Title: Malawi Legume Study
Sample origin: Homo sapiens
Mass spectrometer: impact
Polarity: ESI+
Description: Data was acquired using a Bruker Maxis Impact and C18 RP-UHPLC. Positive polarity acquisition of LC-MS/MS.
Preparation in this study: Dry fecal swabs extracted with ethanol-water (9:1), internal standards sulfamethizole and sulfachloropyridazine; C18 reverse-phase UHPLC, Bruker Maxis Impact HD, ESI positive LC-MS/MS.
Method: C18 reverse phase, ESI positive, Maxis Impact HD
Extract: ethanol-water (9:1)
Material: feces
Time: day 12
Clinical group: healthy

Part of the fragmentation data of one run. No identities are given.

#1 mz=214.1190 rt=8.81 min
153.0029 48
173.0926 73
175.0683 46
211.0140 46
214.1165 100

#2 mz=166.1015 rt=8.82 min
107.0604 9
124.0867 100
125.0736 16
148.0870 12

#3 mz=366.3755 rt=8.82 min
80.9496 17
97.1024 18
111.0805 14
111.1156 23
114.0955 17
123.0501 12
123.1145 20
159.1192 13
162.9936 15
166.1595 12
184.8611 14
251.0865 16
295.1213 13
349.3413 23
350.3474 17
364.1041 15
364.3394 13
366.3777 100

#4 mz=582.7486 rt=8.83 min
87.0434 30
99.0838 37
117.0903 100
157.1090 41
184.8872 24
186.1188 34
215.1448 44
240.8365 23
244.1610 28
269.0987 20
273.7027 22
280.2664 22
282.2858 23
300.1487 27
371.2411 33
387.2321 25
446.8144 20
535.5363 27

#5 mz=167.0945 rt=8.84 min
124.0023 5
124.0870 100
125.0705 9
125.0834 12
148.0840 5
151.0664 4
167.0906 13

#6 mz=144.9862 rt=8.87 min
103.9560 5
104.0446 5
121.9663 100
131.9617 13

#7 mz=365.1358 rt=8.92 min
90.9776 10
109.0948 3
111.1083 3
145.0988 3
158.9650 15
161.1310 3
190.0214 4
213.1642 3
222.0483 3
225.0601 3
226.9510 5
227.0588 4
228.9505 3
231.0698 4
252.8802 3
279.1994 3
347.3100 3
365.1349 100

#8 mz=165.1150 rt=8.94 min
84.0447 6
107.0591 11
124.0872 100
125.0792 9
148.0849 26

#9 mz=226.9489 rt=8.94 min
90.9772 100
119.9428 7
126.0885 5
148.0857 7
158.9603 51
161.0827 5
163.9621 6
179.9805 12
182.1040 6
182.8859 6
184.0209 6
193.1191 6
209.1060 6

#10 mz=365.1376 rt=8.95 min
82.9469 3
109.1028 3
133.1002 6
142.8811 5
158.9602 6
159.1183 4
162.1344 3
163.9806 4
184.8899 10
223.1183 5
223.1552 3
226.9561 6
257.2271 4
309.1172 3
318.2832 4
320.8819 3
363.1797 4
365.1364 100

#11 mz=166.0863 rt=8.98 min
107.0617 4
124.0867 100
125.0726 5
125.0918 11
148.0829 6

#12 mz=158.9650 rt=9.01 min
90.9765 100
116.0750 9
158.9670 6
